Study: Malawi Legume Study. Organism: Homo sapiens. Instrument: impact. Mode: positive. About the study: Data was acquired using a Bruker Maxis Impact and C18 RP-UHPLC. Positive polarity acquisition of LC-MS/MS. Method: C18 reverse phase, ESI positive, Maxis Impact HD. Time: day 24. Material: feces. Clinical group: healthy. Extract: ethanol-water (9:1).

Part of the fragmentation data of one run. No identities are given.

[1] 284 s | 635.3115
very strong (> 70 %): m/z 367.153 635.315
strong (30–70 %): m/z 349.143
medium (10–30 %): m/z 180.108 224.058 242.066 368.155 510.234 633.304
weak (≤ 10 %): m/z 143.930 254.074 255.161 318.175 331.143 345.144 346.147 385.139 456.226 457.240 510.181 591.301 633.351

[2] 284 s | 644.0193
very strong (> 70 %): m/z 147.985 180.100 189.049 337.154 350.917 400.438 514.247 641.004 641.319 641.350
strong (30–70 %): m/z 187.105 203.104 216.145 254.258 257.137 304.183 350.171 533.782 556.569 559.203 604.115 617.338

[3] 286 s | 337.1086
very strong (> 70 %): m/z 337.104
medium (10–30 %): m/z 180.100
weak (≤ 10 %): m/z 106.066 117.961 121.085 126.091 181.109 224.061 240.045 242.072 243.078 258.044 297.114 299.190 301.170 304.007 305.192 318.164 323.837 325.126 329.118 331.216

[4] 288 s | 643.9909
very strong (> 70 %): m/z 641.500
strong (30–70 %): m/z 263.029 327.058 371.223 380.198 387.077 411.224 455.153 495.266 508.574 555.059 559.737 563.778 582.005 591.132 601.996 619.979 641.002
medium (10–30 %): m/z 99.987 396.998 547.207 582.380

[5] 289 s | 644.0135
very strong (> 70 %): m/z 644.014
medium (10–30 %): m/z 396.043 641.009
weak (≤ 10 %): m/z 136.923 171.995 177.109 198.946 261.156 287.156 340.228 364.109 447.022 448.045 465.260 516.243 519.969 540.039 576.016 622.034 641.130 641.508 642.196

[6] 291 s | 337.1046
very strong (> 70 %): m/z 337.104
weak (≤ 10 %): m/z 128.040 172.975 180.104 183.020 196.069 222.044 224.077 234.933 242.065 260.967 264.122 275.060 290.087 303.189 307.128 311.019 311.257 317.161 318.162 335.177 335.219

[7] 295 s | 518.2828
very strong (> 70 %): m/z 495.264
strong (30–70 %): m/z 431.245 449.259 467.271
medium (10–30 %): m/z 395.235 413.238 414.245 432.246 450.258 468.271 496.207 496.265
weak (≤ 10 %): m/z 296.155 319.168 415.235 431.669 451.266 471.216 495.170 513.254 515.351 518.284

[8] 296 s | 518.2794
very strong (> 70 %): m/z 495.262
strong (30–70 %): m/z 413.237 431.247 449.256 467.267 496.263
medium (10–30 %): m/z 395.219 414.241 450.264 468.272 513.279
weak (≤ 10 %): m/z 162.111 353.193 431.192 432.250 447.236 447.261 465.223 465.248 469.261 493.239 497.278

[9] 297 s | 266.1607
very strong (> 70 %): m/z 224.126 233.131 236.127
strong (30–70 %): m/z 82.076 170.079
medium (10–30 %): m/z 106.080 128.051 164.083 164.948 167.075 169.103 190.079 193.039 203.068 205.103 214.091 225.128 242.139 247.213 251.101 254.139 255.152

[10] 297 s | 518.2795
very strong (> 70 %): m/z 447.239 465.254
strong (30–70 %): m/z 411.219 413.234 429.230 431.247 449.259 466.263 467.266 493.254 495.264
medium (10–30 %): m/z 399.880 412.222 430.234 438.227 447.194 448.252 494.258 515.219 515.303 515.331 515.364

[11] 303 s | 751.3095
very strong (> 70 %): m/z 437.196
strong (30–70 %): m/z 438.201
medium (10–30 %): m/z 439.194 622.013
weak (≤ 10 %): m/z 81.032 136.923 180.099 212.988 257.137 272.070 314.350 375.075 376.051 389.207 410.979 437.111 458.767 588.308 650.666 687.730 712.871 731.157

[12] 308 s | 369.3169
very strong (> 70 %): m/z 247.931
strong (30–70 %): m/z 95.017 111.030 116.071 125.023 274.932 285.963 318.760 328.016 349.001 353.959 355.316 360.013
medium (10–30 %): m/z 140.116 201.151 245.939 275.013 298.988 301.848 309.163 328.190 367.280

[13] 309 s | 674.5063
very strong (> 70 %): m/z 540.006 657.483 674.515
strong (30–70 %): m/z 86.095 109.102 175.140 179.101 243.229 283.953 286.136 321.269 352.152 391.054 407.275 447.299 453.034 602.020 609.266 615.018 631.209 633.991 655.281

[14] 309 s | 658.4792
very strong (> 70 %): m/z 175.135
strong (30–70 %): m/z 117.091
medium (10–30 %): m/z 86.098 115.077 154.928 176.136 233.173 272.930 381.160 396.181 467.037
weak (≤ 10 %): m/z 110.059 120.008 135.071 215.021 243.025 283.055 295.035 314.858 362.441 465.332 535.940

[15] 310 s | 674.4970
very strong (> 70 %): m/z 117.090 674.499
strong (30–70 %): m/z 122.054 272.044 299.272 325.992 355.213 355.945 398.297 433.075 434.263 455.252 499.282 517.110 562.018 603.629 672.348
medium (10–30 %): m/z 322.109 337.101 383.327 555.319 587.218

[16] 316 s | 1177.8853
very strong (> 70 %): m/z 357.280
strong (30–70 %): m/z 785.593
medium (10–30 %): m/z 358.283 375.290 786.597
weak (≤ 10 %): m/z 339.269 359.287 376.294 787.601

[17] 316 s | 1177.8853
very strong (> 70 %): m/z 357.280
strong (30–70 %): m/z 785.593
medium (10–30 %): m/z 358.283 375.291 786.596
weak (≤ 10 %): m/z 339.269 359.286 376.293 787.598

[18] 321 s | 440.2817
very strong (> 70 %): m/z 299.256
medium (10–30 %): m/z 120.091 216.071 243.224 247.121 252.100 299.219 300.270 373.223 417.700
weak (≤ 10 %): m/z 147.107 162.878 163.150 190.980 209.013 247.094 247.166 267.036 321.096 338.205 375.669 408.154

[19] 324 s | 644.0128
very strong (> 70 %): m/z 644.011
medium (10–30 %): m/z 640.998
weak (≤ 10 %): m/z 128.086 205.005 215.129 224.151 307.105 320.151 327.166 336.939 361.921 391.922 514.211 524.997 586.538 600.032 600.274 605.714 607.068 619.949 624.351 642.293

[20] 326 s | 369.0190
very strong (> 70 %): m/z 194.007
strong (30–70 %): m/z 102.091 107.085 160.144 161.095 245.003 246.964 248.889 269.949 287.953 291.075 299.994 307.992 310.195 318.000 326.019 333.282 347.027 348.017 358.006 360.020 367.285

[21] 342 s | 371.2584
very strong (> 70 %): m/z 247.935 335.246 339.001 348.025
strong (30–70 %): m/z 148.043 201.229 235.176 275.191 288.941 297.676 297.995 302.195 310.184 311.942 333.385 340.001 343.172 347.195 348.730 349.000 355.953 358.011

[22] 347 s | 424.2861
very strong (> 70 %): m/z 424.287
strong (30–70 %): m/z 252.268
medium (10–30 %): m/z 224.068 253.272 270.281 355.127 358.003 375.999 406.276 415.240
weak (≤ 10 %): m/z 95.048 118.096 149.058 149.088 197.961 198.064 225.088 313.203 328.992 353.202 397.168 398.928

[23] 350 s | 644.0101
very strong (> 70 %): m/z 644.003
strong (30–70 %): m/z 136.921 172.943 539.260 557.275 598.308
medium (10–30 %): m/z 154.933 188.095 190.956 195.960 213.965 339.280 540.231 540.274 541.275 558.285 559.278 575.291 594.312 616.307 617.324 622.027

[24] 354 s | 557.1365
very strong (> 70 %): m/z 449.199 492.235
strong (30–70 %): m/z 109.104 172.957 192.933 288.994 437.697 467.204 495.352
medium (10–30 %): m/z 118.918 138.916 198.103 230.901 242.293 246.990 313.210 333.156 333.211 495.260 496.356 509.571 514.205

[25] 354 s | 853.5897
very strong (> 70 %): m/z 853.589
medium (10–30 %): m/z 190.945 423.197
weak (≤ 10 %): m/z 120.080 130.163 140.059 147.111 169.104 184.072 185.079 211.038 218.927 297.069 330.184 357.099 433.228 469.279 495.235 690.203 733.415 793.653 814.634

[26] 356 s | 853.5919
very strong (> 70 %): m/z 853.586
weak (≤ 10 %): m/z 133.967 184.075 229.151 235.039 259.112 454.302 476.273 518.826 523.080 532.097 551.763 642.366 662.193 759.004 761.122 782.648 792.769 810.992 813.272 831.018 849.649

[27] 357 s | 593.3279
very strong (> 70 %): m/z 301.155
strong (30–70 %): m/z 180.102 302.159
medium (10–30 %): m/z 160.077 166.091 185.112 225.104 265.113 292.098 299.144 305.188 329.198 336.987 343.172 345.182 403.184 414.837 470.261 591.318 593.333
weak (≤ 10 %): m/z 184.100 285.166

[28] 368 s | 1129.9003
very strong (> 70 %): m/z 359.295
medium (10–30 %): m/z 341.284 360.300 753.603 754.607
weak (≤ 10 %): m/z 149.132 177.165 195.140 209.154 249.187 263.203 323.274 342.290 361.302 735.590 736.595 755.615

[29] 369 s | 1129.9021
very strong (> 70 %): m/z 359.295
strong (30–70 %): m/z 753.604
medium (10–30 %): m/z 341.287 360.299 754.607
weak (≤ 10 %): m/z 149.133 163.148 195.139 223.170 245.226 249.185 263.201 323.275 361.301 735.589 736.599 755.606

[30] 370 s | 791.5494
very strong (> 70 %): m/z 451.273 791.545
medium (10–30 %): m/z 103.050 168.028 184.076 397.248 415.255 433.260 434.280 452.268 581.625 609.583 622.053 722.857
weak (≤ 10 %): m/z 104.111 185.067 227.276 291.129 551.206 595.165 651.626 735.299

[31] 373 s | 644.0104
very strong (> 70 %): m/z 644.014
medium (10–30 %): m/z 85.102 132.046 136.009 227.062 281.054 317.081 364.865 386.067 546.422 582.201 602.025 640.406 641.396
weak (≤ 10 %): m/z 207.010 220.031 307.008 361.070 415.175 474.232 487.213 595.901

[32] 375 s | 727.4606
very strong (> 70 %): m/z 727.461
weak (≤ 10 %): m/z 82.022 125.100 149.024 216.093 229.975 345.234 438.300 459.199 466.302 467.271 513.689 554.541 584.143 588.094 591.016 621.078 641.355 656.022 676.220 691.386 694.836

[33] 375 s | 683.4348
very strong (> 70 %): m/z 683.437
weak (≤ 10 %): m/z 116.049 199.092 221.026 242.290 250.912 262.123 304.147 359.329 397.272 467.063 467.748 477.022 491.252 597.325 611.300 622.035 640.305 643.994 655.196 656.831 681.415

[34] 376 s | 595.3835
very strong (> 70 %): m/z 595.382
weak (≤ 10 %): m/z 88.038 173.051 185.056 191.038 212.135 302.142 303.128 305.186 343.145 343.182 404.779 433.211 471.262 480.747 510.243 553.335 556.347 557.549 589.402 592.319 593.326

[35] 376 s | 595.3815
very strong (> 70 %): m/z 595.382
weak (≤ 10 %): m/z 162.114 180.105 214.114 230.113 231.030 283.173 291.925 302.087 305.187 332.197 343.165 345.183 437.191 450.382 470.274 509.277 510.193 534.793 534.923 575.585 592.420

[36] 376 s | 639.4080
very strong (> 70 %): m/z 639.408
weak (≤ 10 %): m/z 133.090 170.082 173.995 264.229 272.917 285.104 326.110 338.117 340.982 380.863 410.837 458.816 464.192 481.317 494.312 542.328 567.329 604.731 616.374 619.240 636.178

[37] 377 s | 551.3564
very strong (> 70 %): m/z 551.357
weak (≤ 10 %): m/z 121.103 177.020 257.171 258.175 279.098 305.190 321.972 327.994 338.154 355.022 401.408 454.273 454.549 465.263 477.266 480.333 494.253 531.342 548.357 548.410 549.149

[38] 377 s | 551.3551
very strong (> 70 %): m/z 551.356
weak (≤ 10 %): m/z 139.054 184.074 186.082 203.023 241.039 254.825 373.120 463.741 478.736 485.206 495.024 500.732 502.002 502.236 503.296 513.246 522.804 532.247 536.340 547.318 548.385

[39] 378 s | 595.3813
very strong (> 70 %): m/z 595.384
weak (≤ 10 %): m/z 85.028 123.116 180.108 197.018 292.116 295.224 301.158 305.167 313.024 343.848 345.185 348.275 362.076 367.042 411.368 421.176 541.342 557.308 557.669 563.963 593.350

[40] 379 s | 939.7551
very strong (> 70 %): m/z 639.488
strong (30–70 %): m/z 339.222 357.232 640.490
medium (10–30 %): m/z 375.243
weak (≤ 10 %): m/z 321.210 340.227 345.237 358.236 376.248 641.492

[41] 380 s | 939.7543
very strong (> 70 %): m/z 639.487
strong (30–70 %): m/z 339.222 357.233 640.490
medium (10–30 %): m/z 375.243
weak (≤ 10 %): m/z 321.211 340.225 345.239 358.237 376.245 641.496

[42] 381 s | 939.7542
very strong (> 70 %): m/z 639.488
strong (30–70 %): m/z 339.222 357.232 640.491
medium (10–30 %): m/z 375.242 641.492
weak (≤ 10 %): m/z 321.211 322.218 340.225 345.238 358.233

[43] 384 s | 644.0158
very strong (> 70 %): m/z 644.012
medium (10–30 %): m/z 220.996 364.166 436.831 439.419 466.276 541.004 558.034 590.507 640.502
weak (≤ 10 %): m/z 154.927 164.085 173.020 220.035 281.041 317.072 328.901 343.211 345.236 381.108 482.268 586.958

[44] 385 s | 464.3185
very strong (> 70 %): m/z 464.314
strong (30–70 %): m/z 292.302
medium (10–30 %): m/z 155.014 249.264 310.312 323.247
weak (≤ 10 %): m/z 111.113 119.002 135.082 146.027 163.116 173.021 198.051 199.088 256.149 283.239 293.315 319.222 385.238 419.246 422.122 447.352

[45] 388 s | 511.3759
very strong (> 70 %): m/z 142.028 369.353
strong (30–70 %): m/z 370.363
medium (10–30 %): m/z 147.112 161.135 163.153 243.217 369.314 495.386
weak (≤ 10 %): m/z 131.089 133.099 159.125 162.132 170.982 184.070 194.100 205.195 215.181 260.239 289.177 407.768 496.387

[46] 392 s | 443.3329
very strong (> 70 %): m/z 443.337
strong (30–70 %): m/z 165.090 203.183 423.367 441.374
medium (10–30 %): m/z 95.084 121.101 149.131 161.137 187.150 189.159 207.172 215.182 221.194 229.199 233.235 247.206
weak (≤ 10 %): m/z 135.116 155.015 193.160 205.157 437.238

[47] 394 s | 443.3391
very strong (> 70 %): m/z 443.334
medium (10–30 %): m/z 257.234 441.380
weak (≤ 10 %): m/z 111.083 131.081 159.077 173.026 182.081 187.035 207.174 225.225 233.080 245.189 300.270 329.172 383.333 383.369 413.740 416.190 421.000 424.210 424.364

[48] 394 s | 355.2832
very strong (> 70 %): m/z 355.280
weak (≤ 10 %): m/z 84.080 95.087 109.102 149.133 151.148 187.152 215.182 222.994 241.041 284.221 288.921 294.746 295.179 297.131 304.146 313.239 314.983 319.970 329.210 331.305 350.150

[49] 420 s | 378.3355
very strong (> 70 %): m/z 378.338
weak (≤ 10 %): m/z 123.058 135.001 135.111 159.113 169.070 204.974 239.139 311.180 312.189 313.199 317.106 317.316 329.206 331.176 333.123 335.147 356.227 368.828 376.279

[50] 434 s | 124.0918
very strong (> 70 %): m/z 83.066 116.968
strong (30–70 %): m/z 115.963

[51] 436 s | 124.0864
very strong (> 70 %): m/z 124.087
medium (10–30 %): m/z 124.040
weak (≤ 10 %): m/z 123.088

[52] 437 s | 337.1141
very strong (> 70 %): m/z 101.063 120.019 132.995 133.106 169.082 246.990 258.869 315.112
strong (30–70 %): m/z 183.120 184.866 189.013 200.948 217.046 227.133 267.076 289.143 317.297

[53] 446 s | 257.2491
very strong (> 70 %): m/z 257.250
strong (30–70 %): m/z 103.077
medium (10–30 %): m/z 233.211
weak (≤ 10 %): m/z 82.942 85.099 89.056 95.084 107.083 109.099 112.082 117.074 125.096 126.024 131.105 135.118 139.115 140.906 167.142 173.065 240.178 249.282

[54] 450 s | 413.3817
very strong (> 70 %): m/z 149.098
medium (10–30 %): m/z 112.993 149.072 230.120 315.219 371.228
weak (≤ 10 %): m/z 104.053 141.075 142.999 150.060 159.110 161.095 163.110 226.136 249.924 313.198 364.283 366.375 373.216 396.423 411.314 411.359

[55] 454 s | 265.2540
very strong (> 70 %): m/z 265.256
medium (10–30 %): m/z 135.121 247.224
weak (≤ 10 %): m/z 79.051 81.072 95.087 98.067 99.117 107.085 111.078 139.112 141.071 149.135 153.130 163.136 174.901 204.073 261.076

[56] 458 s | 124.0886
very strong (> 70 %): m/z 124.086
medium (10–30 %): m/z 83.059 107.061

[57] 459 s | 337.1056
very strong (> 70 %): m/z 337.106
medium (10–30 %): m/z 335.226
weak (≤ 10 %): m/z 114.051 121.102 123.039 140.987 143.004 149.068 157.013 166.050 169.858 203.014 225.080 253.060 321.311 335.303 335.345

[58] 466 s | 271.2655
very strong (> 70 %): m/z 271.267
medium (10–30 %): m/z 85.100 101.059 103.075 111.107 191.170 226.935
weak (≤ 10 %): m/z 83.047 83.083 86.989 87.044 89.056 117.080 125.092 126.099 156.103 163.146 205.178 232.812 251.244 252.237 259.185

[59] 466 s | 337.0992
very strong (> 70 %): m/z 335.304
medium (10–30 %): m/z 80.956 137.132 139.088 156.069 213.119 214.089 245.846 310.847 332.893 334.906
weak (≤ 10 %): m/z 214.873 226.073 276.248

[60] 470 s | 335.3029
very strong (> 70 %): m/z 335.299
strong (30–70 %): m/z 80.945 139.086 319.298
medium (10–30 %): m/z 95.087 109.102 127.035 135.114 151.132 179.072 188.140 207.213 221.225 253.178 277.211 290.144 292.867 297.024 315.826 317.327 319.276 333.218

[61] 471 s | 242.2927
very strong (> 70 %): m/z 85.104 226.178
strong (30–70 %): m/z 74.938 161.139 177.111 177.978 215.197 223.132 228.895

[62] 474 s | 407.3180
very strong (> 70 %): m/z 407.314
medium (10–30 %): m/z 140.070 318.023
weak (≤ 10 %): m/z 80.947 85.028 117.091 125.052 191.090 193.090 212.240 223.169 255.070 281.249 288.068 325.285 337.111 344.147 345.192 359.872 360.315 371.288 405.177

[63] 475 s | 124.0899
very strong (> 70 %): m/z 124.087
weak (≤ 10 %): m/z 84.039 116.977
